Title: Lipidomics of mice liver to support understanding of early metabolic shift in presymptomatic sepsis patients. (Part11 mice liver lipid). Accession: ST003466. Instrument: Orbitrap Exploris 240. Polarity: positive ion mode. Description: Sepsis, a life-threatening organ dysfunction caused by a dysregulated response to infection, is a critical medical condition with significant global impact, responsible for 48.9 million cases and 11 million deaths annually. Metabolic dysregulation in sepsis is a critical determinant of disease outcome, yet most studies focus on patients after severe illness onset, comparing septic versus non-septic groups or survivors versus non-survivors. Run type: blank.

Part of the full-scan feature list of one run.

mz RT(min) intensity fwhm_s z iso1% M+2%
996.602 0.78 3.4e5 5 - - -
390.219 0.82 3.8e5 3 1 26 -
223.064 0.88 1.5e6 3 - - -
337.075 0.88 5.2e5 3 1 22 13
297.082 0.88 5.1e5 3 - - -
640.393 0.88 3.7e5 5 2 69 -
299.062 0.88 3.2e5 3 1 18 -
297.082 1.07 2.0e6 3 - - -
223.064 1.07 1.4e6 4 - - -
389.112 1.07 1.1e6 3 1 33 17
411.094 1.07 9.3e5 3 1 33 18
434.170 1.07 9.3e5 3 1 39 19
299.062 1.07 7.9e5 3 - - -
371.101 1.07 7.2e5 3 1 30 19
427.068 1.07 5.3e5 3 1 32 26
298.082 1.07 4.0e5 3 - - -
330.337 1.28 1.0e6 3 1 23 -
370.295 1.30 4.7e5 4 1 26 -
529.399 1.41 7.7e6 4 1 28 6
463.131 1.42 5.4e6 3 1 41 24
508.189 1.42 2.9e6 3 1 43 28
371.101 1.42 2.7e6 3 1 37 18
297.082 1.42 2.3e6 3 - - -
223.064 1.42 2.1e6 3 - - -
445.120 1.42 2.0e6 3 1 44 23
480.157 1.42 1.0e6 3 1 43 26
299.062 1.42 9.8e5 3 - - -
485.113 1.42 9.5e5 3 - - -
501.087 1.42 7.4e5 3 - - -
486.113 1.42 5.2e5 3 - - -
528.392 1.42 4.4e5 4 - - -
298.082 1.42 4.2e5 3 - - -
502.087 1.42 4.0e5 3 - - -
355.070 1.42 3.7e5 3 1 25 20
522.204 1.42 3.3e5 3 1 50 26
604.363 1.43 1.6e6 3 1 44 9
531.274 1.43 1.0e6 3 1 36 12
256.300 1.43 8.4e5 4 1 17 -
548.301 1.43 4.4e5 3 1 46 -
576.332 1.43 3.5e5 3 1 39 -
487.353 1.47 3.6e5 3 1 24 -
297.083 1.53 5.3e5 3 - - -
299.062 1.53 3.6e5 3 - - -
654.332 1.56 9.2e5 3 1 37 8
710.395 1.56 4.2e5 3 1 39 -
682.364 1.56 3.6e5 4 1 39 10
382.368 1.82 1.1e6 4 1 27 3
358.368 1.82 1.1e6 3 1 23 2
298.347 1.98 1.2e6 4 1 25 -
559.132 1.99 5.2e5 4 1 37 30
554.176 2.01 1.2e7 4 1 49 31
371.101 2.01 9.6e6 4 1 30 19
582.207 2.01 3.1e6 4 1 53 35
537.149 2.01 2.8e6 4 1 49 34
519.139 2.01 9.7e5 4 1 49 30
355.070 2.01 6.7e5 4 1 30 13
575.105 2.01 6.0e5 4 1 53 46
223.064 2.01 4.8e5 5 - - -
596.223 2.01 4.7e5 4 1 55 41
284.331 2.04 3.0e6 4 1 21 -
741.640 2.14 4.4e5 7 - - -
686.574 2.16 1.2e7 5 1 42 10
691.529 2.16 9.6e6 5 1 40 10
745.514 2.16 5.4e6 3 1 44 12
685.577 2.16 2.9e6 5 - - -
707.503 2.16 2.3e6 5 1 45 14
690.533 2.16 2.3e6 5 - - -
313.274 2.16 1.4e6 4 1 21 -
331.284 2.16 1.4e6 3 1 16 -
685.520 2.16 1.1e6 3 1 36 9
713.512 2.16 9.4e5 3 1 40 -
515.396 2.16 4.9e5 3 2 45 -
401.247 2.16 4.8e5 5 1 17 -
369.240 2.16 4.7e5 5 1 25 109
714.473 2.16 4.2e5 3 1 39 -
769.471 2.16 3.7e5 3 1 53 -
353.266 2.17 8.5e6 3 1 20 3
415.237 2.17 3.9e6 5 1 22 3
483.225 2.17 1.2e6 5 1 23 -
735.485 2.17 8.5e5 3 1 41 37
797.475 2.17 8.2e5 4 1 40 11
202.078 2.17 7.7e5 9 1 13 -
683.543 2.17 7.3e5 3 1 37 -
499.189 2.17 6.9e5 5 1 27 -
706.507 2.17 4.4e5 5 - - -
399.259 2.17 4.1e5 5 1 34 -
875.471 2.17 4.0e5 5 1 39 -
729.536 2.17 3.6e5 3 1 55 35
714.605 2.19 2.6e6 7 1 42 11
728.622 2.19 6.5e5 6 1 44 -
713.611 2.19 6.5e5 6 - - -
742.637 2.21 1.9e6 7 1 47 13
371.101 2.24 1.1e6 5 1 31 15
440.410 2.25 3.9e7 4 1 30 5
410.399 2.64 4.8e5 4 1 30 -
223.064 2.91 1.6e6 5 - - -
628.195 2.93 2.4e7 4 1 58 43
656.226 2.93 2.3e6 5 1 66 45
371.101 2.93 2.2e6 4 1 31 16
611.168 2.93 1.2e6 3 1 48 36
445.120 2.93 6.8e5 5 1 33 22
593.158 2.93 5.6e5 5 - - -
649.124 2.93 5.1e5 4 1 59 36
670.243 2.93 3.8e5 5 - - -
594.158 2.93 3.5e5 4 1 56 29
355.070 2.93 3.4e5 4 1 35 -
443.268 3.00 3.2e5 4 1 23 -
747.592 3.14 7.6e6 5 1 46 12
746.595 3.14 1.6e6 5 - - -
762.570 3.14 3.5e5 5 - - -
236.168 3.14 3.4e5 5 - - -
381.298 3.15 1.4e7 4 1 25 3
742.637 3.15 1.3e7 4 1 45 11
801.576 3.15 5.6e6 4 1 45 11
443.268 3.15 3.3e6 5 1 25 3
741.640 3.15 2.9e6 4 - - -
739.606 3.15 2.2e6 3 1 40 -
763.565 3.15 2.1e6 5 1 45 15
741.582 3.15 1.3e6 4 1 46 14
769.575 3.15 1.3e6 4 1 44 -
359.316 3.15 1.3e6 4 1 23 -
341.305 3.15 1.1e6 4 1 21 -
791.548 3.15 9.1e5 4 1 37 37
853.539 3.15 7.9e5 4 1 41 15
371.240 3.15 6.6e5 5 1 22 -
397.272 3.15 6.2e5 5 1 29 -
557.444 3.15 5.9e5 3 2 68 -
527.220 3.15 5.1e5 5 1 25 -
785.599 3.15 4.5e5 4 1 72 40
770.536 3.15 3.8e5 4 1 45 -
825.535 3.15 3.8e5 4 1 53 -
579.245 3.15 3.4e5 5 - - -
768.652 3.15 3.4e5 4 - - -
818.566 3.15 3.3e5 4 1 61 -
511.257 3.16 1.3e6 5 1 23 -
429.279 3.16 4.9e5 5 1 30 -
427.291 3.16 3.6e5 5 1 36 -
847.516 3.16 3.3e5 5 1 79 51
770.668 3.17 2.1e6 5 1 51 -
784.684 3.17 7.0e5 6 1 51 13
769.672 3.17 5.3e5 5 - - -
798.699 3.18 2.2e6 7 1 48 14
797.702 3.18 4.7e5 6 - - -
445.120 3.23 8.8e5 4 1 40 24
522.204 3.23 6.8e5 3 1 49 30
468.441 3.27 2.1e7 4 1 32 6
371.101 3.43 4.3e5 5 1 28 17
723.588 3.44 1.8e6 3 1 46 13
362.298 3.44 1.6e6 3 2 46 -
368.425 3.55 4.9e5 5 1 25 -
538.145 3.57 1.5e6 4 1 49 33
521.118 3.57 1.3e6 4 1 50 33
723.588 3.63 1.7e6 4 1 49 12
362.298 3.63 9.9e5 4 2 43 -
540.426 3.72 7.4e5 4 1 38 10
350.892 3.73 3.4e5 602 - - -
730.245 3.74 2.9e6 3 1 65 48
758.276 3.74 7.8e5 3 1 63 45
723.142 3.74 6.7e5 4 1 47 63
702.213 3.75 3.5e7 3 1 65 50
202.078 3.75 1.3e6 3 1 9 -
667.177 3.75 6.3e5 3 1 51 37
445.120 3.75 5.4e5 4 1 43 28
744.261 3.75 5.2e5 5 1 56 46
685.186 3.75 4.3e5 3 1 49 54
371.101 3.75 4.1e5 5 1 35 18
707.169 3.75 3.2e5 4 1 63 40
338.342 3.92 1.2e6 5 1 25 4
340.394 3.92 7.6e5 5 1 25 -
596.223 4.15 1.6e6 4 1 58 37
503.887 4.17 1.2e6 5 2 60 -
503.887 4.40 4.7e5 5 2 57 -
552.197 4.46 3.4e5 5 1 55 29
422.399 4.49 4.4e5 4 1 30 -
822.482 4.50 4.4e6 5 1 54 20
801.552 4.50 4.1e6 5 1 54 16
829.584 4.50 3.4e6 4 1 54 16
843.601 4.50 9.0e5 5 1 55 16
857.615 4.50 6.3e5 5 1 63 19
751.620 4.54 7.6e5 5 1 55 13
376.313 4.54 7.0e5 5 2 56 -
612.164 4.55 1.3e6 5 1 55 42
554.442 4.60 1.3e6 5 1 34 -
776.232 4.75 2.3e7 5 1 73 60
832.294 4.75 5.1e5 5 - - -
833.296 4.75 4.6e5 5 1 70 40
797.161 4.75 3.4e5 5 - - -
804.264 4.76 2.2e6 4 1 75 58
726.530 4.80 1.7e6 5 1 50 15
670.468 4.80 1.6e6 5 1 46 10
698.499 4.80 3.5e5 5 1 56 -
751.619 4.85 6.8e5 5 1 50 13
376.313 4.86 3.7e5 5 2 51 -
762.180 4.92 4.1e5 5 1 73 58
462.147 5.33 5.1e5 7 1 39 25
670.242 5.41 1.6e6 5 1 62 44
517.903 5.55 4.7e5 5 2 62 -
686.182 5.74 5.7e5 6 1 64 51
626.216 5.87 3.8e5 5 1 57 34
850.251 6.15 1.2e7 6 1 85 71
878.283 6.15 1.0e6 6 1 78 59
906.313 6.16 4.2e5 6 1 72 81
582.473 6.27 4.2e5 6 1 39 -
754.562 6.34 1.2e6 6 1 55 16
698.499 6.34 1.2e6 6 1 45 12
730.245 6.55 5.9e5 7 1 68 49
702.214 6.56 7.6e5 7 1 62 48
759.588 6.56 4.2e5 7 1 41 11
738.647 7.00 1.9e6 9 1 45 12
744.260 7.17 1.2e6 7 1 68 51
536.165 7.20 1.6e6 7 1 47 32
980.333 8.03 3.3e5 7 1 91 80
924.270 8.04 6.7e6 8 1 86 78
952.301 8.06 5.2e5 8 1 83 81
775.595 8.14 5.4e5 10 1 38 11
753.613 8.15 1.5e7 10 1 46 12
752.607 8.17 1.0e6 9 - - -
518.457 9.20 3.6e5 8 1 37 6
546.488 9.21 5.1e5 9 1 36 8
490.426 9.21 4.6e5 9 1 33 6
818.279 9.51 7.4e5 9 1 71 60
610.184 9.55 7.0e5 10 1 59 39
690.264 9.55 4.0e5 9 1 34 16
834.219 10.45 5.4e5 10 - - -
835.220 10.45 4.7e5 10 1 78 41
282.905 10.46 3.5e5 618 - - -
998.288 10.50 4.2e6 10 1 93 82
202.078 10.50 1.1e6 12 1 11 -
764.574 10.51 7.1e5 11 1 56 -
701.409 10.54 9.7e5 10 1 47 20
1026.319 10.54 3.3e5 9 1 98 -
736.542 10.55 1.7e7 11 1 52 13
663.454 10.55 5.9e6 10 1 45 12
680.480 10.55 4.1e6 9 1 44 11
722.528 10.55 2.4e6 11 1 59 15
685.436 10.55 1.6e6 10 1 45 12
708.511 10.56 6.7e6 9 1 48 12
706.495 10.56 5.3e5 10 - - -
750.559 10.56 5.2e5 10 1 55 -
684.203 12.27 4.0e5 13 1 64 52
892.298 12.53 4.4e5 12 1 84 70
718.295 12.80 3.8e5 13 1 33 17
758.058 13.17 5.0e5 12 - - -
757.934 13.17 3.4e5 8 - - -
780.073 13.18 4.7e5 12 - - -
857.632 13.18 4.4e5 17 - - -
714.527 13.18 4.1e5 10 - - -
512.416 13.18 3.7e5 8 - - -
907.670 13.18 3.4e5 7 - - -
769.731 13.18 3.3e5 5 3 76 -
777.071 13.18 3.2e5 6 - - -
1072.308 13.19 9.7e6 4 1 99 99
1128.372 13.19 8.7e5 4 1 105 81
834.616 13.19 6.6e5 16 - - -
765.063 13.19 5.2e5 13 2 84 -
752.557 13.19 4.8e5 8 2 80 -
718.038 13.19 4.1e5 8 - - -
847.619 13.19 3.9e5 8 - - -
717.871 13.19 3.5e5 5 - - -
794.249 13.19 3.5e5 3 - - -
869.448 13.19 3.5e5 8 - - -
740.880 13.19 3.4e5 7 - - -
731.038 13.19 3.3e5 7 2 98 -
1100.336 13.20 7.1e5 4 1 86 78
810.846 13.20 6.1e5 10 - - -
778.578 13.20 5.7e5 8 - - -
818.101 13.20 5.5e5 8 2 72 -
701.524 13.20 5.1e5 12 - - -
526.431 13.20 4.8e5 15 - - -
811.097 13.20 4.7e5 8 - - -
778.197 13.20 4.5e5 8 - - -
881.257 13.20 4.3e5 5 - - -
729.202 13.20 4.3e5 5 - - -
737.394 13.20 3.8e5 7 - - -
570.458 13.20 3.8e5 20 - - -
836.956 13.20 3.5e5 10 3 91 -
729.035 13.20 3.4e5 5 - - -
720.871 13.20 3.3e5 10 3 110 -
772.568 13.21 8.1e5 14 - - -
723.532 13.21 7.2e5 68 1 62 -
716.526 13.21 6.4e5 5 - - -
774.321 13.21 5.5e5 3 - - -
767.065 13.21 5.2e5 10 - - -
798.087 13.21 5.0e5 10 - - -
769.898 13.21 5.0e5 7 - - -
815.600 13.21 4.1e5 17 - - -
985.231 13.21 3.8e5 5 - - -
813.595 13.21 3.8e5 5 - - -
856.303 13.21 3.5e5 8 3 117 -
799.590 13.22 6.8e5 12 - - -
781.577 13.22 6.8e5 11 2 95 -
787.079 13.22 6.7e5 7 - - -
805.462 13.22 5.3e5 6 - - -
848.272 13.22 4.7e5 3 1 73 -
760.058 13.22 4.6e5 7 2 73 -
774.443 13.22 4.5e5 3 - - -
733.874 13.22 4.2e5 8 - - -
791.584 13.22 4.1e5 8 - - -
820.101 13.22 4.0e5 5 2 90 -
790.833 13.22 3.7e5 9 - - -
756.183 13.22 3.6e5 5 - - -
787.329 13.22 3.6e5 3 - - -
838.112 13.22 3.3e5 5 - - -
774.568 13.23 9.2e5 8 - - -
740.548 13.23 5.7e5 10 - - -
625.237 13.23 5.0e5 10 1 61 -
788.830 13.23 4.9e5 9 - - -
482.405 13.23 4.8e5 20 - - -
794.334 13.23 4.2e5 9 - - -
739.549 13.23 4.2e5 20 - - -
768.941 13.23 4.2e5 6 - - -
720.536 13.23 4.2e5 14 - - -
753.220 13.23 4.0e5 6 - - -
725.868 13.23 3.6e5 8 - - -
776.196 13.23 3.6e5 8 - - -
710.520 13.23 3.5e5 15 - - -
774.195 13.23 3.4e5 4 - - -
801.588 13.24 8.1e5 6 - - -
624.236 13.24 6.9e5 10 - - -
759.895 13.24 6.1e5 10 - - -
776.574 13.24 5.9e5 10 - - -
801.838 13.24 5.7e5 5 - - -
827.108 13.24 5.4e5 8 - - -
789.080 13.24 5.4e5 14 2 60 -
781.451 13.24 5.1e5 7 - - -
814.477 13.24 5.1e5 9 - - -
812.347 13.24 5.1e5 8 2 67 -
763.315 13.24 4.9e5 4 - - -
1111.323 13.24 4.8e5 6 - - -
849.627 13.24 4.5e5 8 - - -
839.866 13.24 4.5e5 5 - - -
790.956 13.24 4.4e5 6 - - -
819.976 13.24 3.9e5 7 - - -
438.379 13.24 3.8e5 23 - - -
765.572 13.24 3.7e5 16 - - -
794.458 13.24 3.7e5 7 - - -
842.618 13.24 3.7e5 8 - - -
821.852 13.24 3.5e5 7 - - -
904.472 13.24 3.5e5 3 - - -
756.306 13.24 3.5e5 6 - - -
936.690 13.24 3.4e5 9 - - -
748.553 13.25 8.2e5 8 - - -
743.547 13.25 7.0e5 12 - - -
801.466 13.25 6.7e5 8 - - -
770.567 13.25 6.4e5 14 - - -
782.575 13.25 6.1e5 10 - - -
794.084 13.25 6.0e5 12 2 93 -
828.609 13.25 5.8e5 10 2 87 -
768.566 13.25 5.7e5 9 - - -
814.349 13.25 5.4e5 7 - - -
755.111 13.25 5.3e5 7 - - -
803.092 13.25 5.2e5 10 2 151 -
807.218 13.25 4.9e5 9 - - -
809.093 13.25 4.8e5 10 - - -
808.845 13.25 4.8e5 7 - - -
775.823 13.25 4.7e5 4 2 69 -
796.335 13.25 4.7e5 10 - - -
750.219 13.25 4.6e5 8 3 168 -
747.056 13.25 4.4e5 9 2 109 -
810.720 13.25 4.4e5 8 - - -
808.969 13.25 4.3e5 7 - - -
1125.832 13.25 4.2e5 10 - - -
764.896 13.25 4.2e5 8 - - -
745.330 13.25 4.2e5 3 - - -
904.275 13.25 4.1e5 7 - - -
781.701 13.25 4.1e5 9 - - -
834.488 13.25 4.0e5 6 - - -
732.542 13.25 4.0e5 13 - - -
799.961 13.25 3.8e5 5 - - -
756.057 13.25 3.6e5 8 - - -
737.100 13.25 3.6e5 7 - - -
766.411 13.25 3.5e5 5 - - -
783.326 13.25 3.4e5 12 - - -
1126.085 13.25 3.4e5 5 - - -
832.610 13.27 8.8e5 9 - - -
756.561 13.27 7.6e5 10 1 60 49
810.597 13.27 7.5e5 9 - - -
817.605 13.27 6.9e5 12 - - -
797.838 13.27 6.5e5 10 - - -
816.099 13.27 5.7e5 12 - - -
806.968 13.27 5.6e5 7 - - -
797.964 13.27 5.3e5 10 - - -
915.881 13.27 4.9e5 5 - - -
796.211 13.27 4.9e5 11 - - -
808.717 13.27 4.9e5 7 - - -
772.787 13.27 4.7e5 6 - - -
843.494 13.27 4.5e5 7 - - -
807.094 13.27 4.5e5 7 - - -
852.626 13.27 4.4e5 9 - - -
770.692 13.27 4.2e5 8 - - -
770.816 13.27 4.0e5 10 - - -
770.446 13.27 3.9e5 4 - - -
725.536 13.27 3.8e5 7 - - -
847.120 13.27 3.8e5 6 - - -
828.983 13.27 3.7e5 7 - - -
816.349 13.27 3.6e5 7 - - -
808.262 13.27 3.3e5 10 - - -
750.436 13.27 3.3e5 9 - - -
738.549 13.28 1.2e6 64 - - -
790.583 13.28 9.1e5 8 2 56 -
